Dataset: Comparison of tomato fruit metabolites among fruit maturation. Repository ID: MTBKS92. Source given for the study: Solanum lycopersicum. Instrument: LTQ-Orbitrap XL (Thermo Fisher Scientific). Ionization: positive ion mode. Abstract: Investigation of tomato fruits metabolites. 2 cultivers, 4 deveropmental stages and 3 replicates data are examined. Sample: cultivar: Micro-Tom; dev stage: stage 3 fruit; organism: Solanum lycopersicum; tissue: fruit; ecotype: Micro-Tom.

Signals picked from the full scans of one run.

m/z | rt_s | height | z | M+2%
100.510 | 5874 | 1.8e5 | - | -
143.981 | 5874 | 1.3e5 | - | -
178.991 | 5874 | 1.1e5 | - | -
354.932 | 5874 | 9.4e4 | 1 | -
302.898 | 5874 | 8.6e4 | - | -
579.311 | 5874 | 8.2e4 | 2 | -
209.013 | 5874 | 8.0e4 | - | -
332.916 | 5874 | 7.7e4 | - | -
137.964 | 5874 | 6.5e4 | - | -
343.924 | 5874 | 4.9e4 | - | -
127.968 | 5874 | 4.7e4 | - | -
181.014 | 5874 | 4.6e4 | - | -
151.035 | 5874 | 3.9e4 | - | -
174.957 | 5874 | 3.8e4 | - | -
145.981 | 5874 | 3.7e4 | - | -
143.959 | 5875 | 3.1e5 | - | -
271.916 | 5875 | 2.2e5 | - | -
142.991 | 5875 | 2.2e5 | - | -
111.522 | 5875 | 1.9e5 | - | -
291.885 | 5875 | 1.4e5 | - | -
156.991 | 5875 | 1.3e5 | - | -
124.964 | 5875 | 1.3e5 | - | -
125.972 | 5875 | 1.3e5 | - | -
115.964 | 5875 | 1.3e5 | - | -
145.954 | 5875 | 1.2e5 | - | -
113.017 | 5875 | 1.2e5 | - | -
140.962 | 5875 | 1.1e5 | - | -
181.988 | 5875 | 1.1e5 | - | -
102.034 | 5875 | 1.1e5 | - | -
188.979 | 5875 | 1.0e5 | - | -
167.986 | 5875 | 9.2e4 | - | -
559.253 | 5875 | 7.5e4 | 3 | -
100.957 | 5875 | 7.5e4 | - | -
313.905 | 5875 | 7.0e4 | 1 | -
158.986 | 5875 | 6.9e4 | - | -
138.980 | 5875 | 5.9e4 | - | -
117.960 | 5875 | 5.7e4 | - | -
205.017 | 5875 | 5.4e4 | - | -
570.325 | 5875 | 4.9e4 | 2 | -
230.890 | 5875 | 4.9e4 | - | -
126.960 | 5875 | 4.8e4 | - | -
246.862 | 5875 | 4.7e4 | - | -
226.012 | 5875 | 4.4e4 | - | -
306.892 | 5875 | 3.9e4 | - | -
198.827 | 5875 | 3.5e4 | - | -
110.020 | 5876 | 3.3e5 | - | -
122.964 | 5876 | 2.3e5 | - | -
251.939 | 5876 | 1.4e5 | - | -
195.993 | 5876 | 1.3e5 | - | -
169.977 | 5876 | 1.0e5 | - | -
128.951 | 5876 | 8.8e4 | - | -
154.967 | 5876 | 7.5e4 | - | -
328.915 | 5876 | 6.8e4 | - | -
253.935 | 5876 | 6.6e4 | - | -
285.893 | 5876 | 6.1e4 | - | -
201.976 | 5876 | 5.2e4 | - | -
233.967 | 5876 | 4.6e4 | - | -
165.983 | 5876 | 4.3e4 | - | -
110.008 | 5876 | 4.2e4 | - | -
152.995 | 5876 | 4.0e4 | - | -
175.480 | 5876 | 3.7e4 | - | -
235.962 | 5876 | 3.6e4 | - | -
300.897 | 5878 | 6.9e4 | 1 | -
251.935 | 5878 | 4.1e4 | - | -
249.944 | 5878 | 3.7e4 | - | -
546.278 | 5879 | 4.7e4 | 1 | -
534.937 | 5879 | 4.0e4 | - | -
172.956 | 5881 | 2.2e5 | - | -
249.939 | 5881 | 2.1e5 | - | -
540.612 | 5881 | 1.2e5 | 3 | -
578.311 | 5881 | 9.0e4 | - | -
174.953 | 5881 | 7.0e4 | - | -
140.951 | 5881 | 3.9e4 | - | -
199.975 | 5883 | 8.7e4 | - | -
275.938 | 5883 | 6.0e4 | - | -
147.971 | 5883 | 5.3e4 | - | -
235.184 | 5883 | 5.0e4 | - | -
235.176 | 5883 | 3.6e4 | - | -
173.030 | 5884 | 2.4e5 | 1 | -
578.813 | 5886 | 6.0e4 | - | -
111.968 | 5886 | 3.8e4 | - | -
419.191 | 5888 | 5.8e4 | - | -
104.009 | 5888 | 4.8e4 | - | -
558.585 | 5889 | 8.8e4 | 3 | -
605.249 | 5889 | 5.6e4 | 1 | -
545.944 | 5891 | 5.4e4 | 1 | -
563.917 | 5891 | 3.9e4 | 3 | -
192.061 | 5893 | 1.5e5 | - | -
199.029 | 5893 | 1.4e5 | 1 | -
419.442 | 5893 | 5.3e4 | - | -
122.019 | 5893 | 4.7e4 | - | -
247.943 | 5895 | 1.4e5 | - | -
235.174 | 5898 | 4.0e4 | - | -
150.014 | 5900 | 1.5e5 | - | -
145.035 | 5909 | 1.2e5 | - | -
102.091 | 5913 | 2.8e5 | - | -
258.886 | 5918 | 4.9e4 | - | -
148.019 | 5918 | 3.8e4 | - | -
102.091 | 5921 | 2.9e5 | - | -
235.185 | 5925 | 4.5e4 | - | -
235.176 | 5930 | 4.8e4 | - | -
113.964 | 5941 | 3.2e5 | - | -
